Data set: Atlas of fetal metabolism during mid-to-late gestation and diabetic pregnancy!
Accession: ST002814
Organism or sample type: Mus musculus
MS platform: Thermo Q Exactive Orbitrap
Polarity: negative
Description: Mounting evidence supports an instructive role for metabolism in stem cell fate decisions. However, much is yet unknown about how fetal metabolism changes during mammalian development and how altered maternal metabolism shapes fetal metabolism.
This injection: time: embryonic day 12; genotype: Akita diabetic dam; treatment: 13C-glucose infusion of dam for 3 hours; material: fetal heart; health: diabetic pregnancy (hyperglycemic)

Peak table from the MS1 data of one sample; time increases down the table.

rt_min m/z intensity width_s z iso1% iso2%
9.32 141.0906 1.1e4 518 - - -
9.32 127.0498 1.1e4 20 - - -
9.37 377.0115 1.9e5 19 1 16 24
9.37 319.0425 6.3e4 36 1 22 25
9.37 497.0533 5.2e4 19 1 38 -
9.37 135.0339 5.1e4 39 - - -
9.37 276.9697 4.0e4 30 - - -
9.37 380.0217 3.8e4 16 - - -
9.37 535.0352 3.1e4 19 - - -
9.37 406.0332 2.8e4 63 - - -
9.37 135.0370 2.7e4 20 - - -
9.37 406.0914 1.8e4 13 - - -
9.37 184.9683 1.6e4 84 - - -
9.37 196.8935 1.6e4 39 - - -
9.37 226.9952 1.5e4 13 - - -
9.43 258.9770 1.9e5 20 - - -
9.43 423.0211 1.6e5 20 1 15 -
9.43 304.9906 1.2e5 23 - - -
9.43 314.0178 9.3e4 33 - - -
9.43 289.1146 9.0e4 20 1 30 -
9.43 137.0325 7.6e4 33 - - -
9.43 135.0108 7.5e4 33 - - -
9.43 128.9839 5.8e4 20 - - -
9.43 190.9504 5.0e4 20 - - -
9.43 422.0246 4.3e4 20 - - -
9.43 466.9983 3.6e4 16 - - -
9.43 356.9537 3.0e4 20 - - -
9.43 346.9465 2.9e4 29 - - -
9.43 424.9495 2.6e4 20 - - -
9.43 98.9724 2.4e4 46 - - -
9.43 437.0171 2.4e4 13 - - -
9.43 96.9794 2.3e4 43 - - -
9.43 328.9363 2.1e4 26 - - -
9.43 706.9872 2.0e4 13 - - -
9.43 185.1171 1.1e4 62 - - -
9.43 190.1438 1.0e4 26 - - -
9.48 361.0071 1.7e5 20 1 10 -
9.48 228.9956 1.2e5 26 - - -
9.48 282.0195 1.2e5 20 2 40 -
9.48 326.9724 1.1e5 23 - - -
9.48 570.0621 8.6e4 20 - - -
9.48 391.0256 7.2e4 23 - - -
9.48 587.0284 6.8e4 20 1 38 -
9.48 685.0051 5.6e4 20 1 44 -
9.48 135.0230 5.3e4 30 - - -
9.48 116.9270 5.3e4 53 - - -
9.48 207.0466 4.4e4 23 - - -
9.48 306.9389 4.3e4 20 - - -
9.48 135.0703 4.2e4 26 - - -
9.48 157.0103 4.0e4 20 - - -
9.48 198.9166 4.0e4 70 - - -
9.48 348.9542 3.8e4 23 - - -
9.48 523.0556 3.7e4 16 - - -
9.48 285.0294 3.0e4 16 - - -
9.48 283.5245 2.7e4 13 - - -
9.48 782.9814 2.6e4 13 - - -
9.48 207.0933 2.3e4 16 - - -
9.48 446.9308 2.2e4 16 - - -
9.48 182.9461 2.1e4 73 - - -
9.48 418.1014 1.8e4 16 - - -
9.48 95.0236 1.8e4 33 - - -
9.48 663.0223 1.8e4 23 - - -
9.48 590.0377 1.7e4 13 - - -
9.48 184.0002 1.6e4 13 - - -
9.48 250.9777 1.3e4 16 - - -
9.48 216.9148 1.2e4 26 - - -
9.54 195.9909 2.4e5 20 - - -
9.54 139.0134 1.9e5 20 - - -
9.54 183.0032 1.6e5 20 - - -
9.54 404.0127 1.4e5 20 - - -
9.54 118.9501 1.1e5 73 - - -
9.54 135.0457 7.3e4 33 - - -
9.54 665.2128 4.0e4 26 1 29 -
9.54 152.0008 3.8e4 20 - - -
9.54 135.0327 3.6e4 36 - - -
9.54 207.0218 2.9e4 23 - - -
9.54 265.0708 2.5e4 19 - - -
9.54 182.8986 2.4e4 33 - - -
9.54 184.9511 2.3e4 16 - - -
9.54 428.0147 2.2e4 60 - - -
9.54 134.9866 2.2e4 30 - - -
9.54 194.9048 2.2e4 47 - - -
9.54 135.0069 2.1e4 36 - - -
9.54 135.0501 1.9e4 23 - - -
9.54 96.9712 1.9e4 67 - - -
9.54 232.8924 1.6e4 56 - - -
9.54 163.0137 1.6e4 37 - - -
9.54 254.9882 1.2e4 13 - - -
9.59 536.0669 1.0e5 19 1 22 -
9.59 135.0124 5.2e4 33 - - -
9.59 178.9020 4.9e4 53 - - -
9.59 197.0192 4.1e4 23 - - -
9.59 460.0261 3.2e4 16 - - -
9.59 166.9739 2.4e4 36 - - -
9.59 241.0108 1.8e4 13 - - -
9.65 402.9936 1.6e5 20 1 12 -
9.65 175.0347 1.3e5 20 - - -
9.65 189.0393 4.7e4 23 - - -
9.65 176.0382 4.3e4 20 - - -
9.65 181.0244 3.2e4 70 - - -
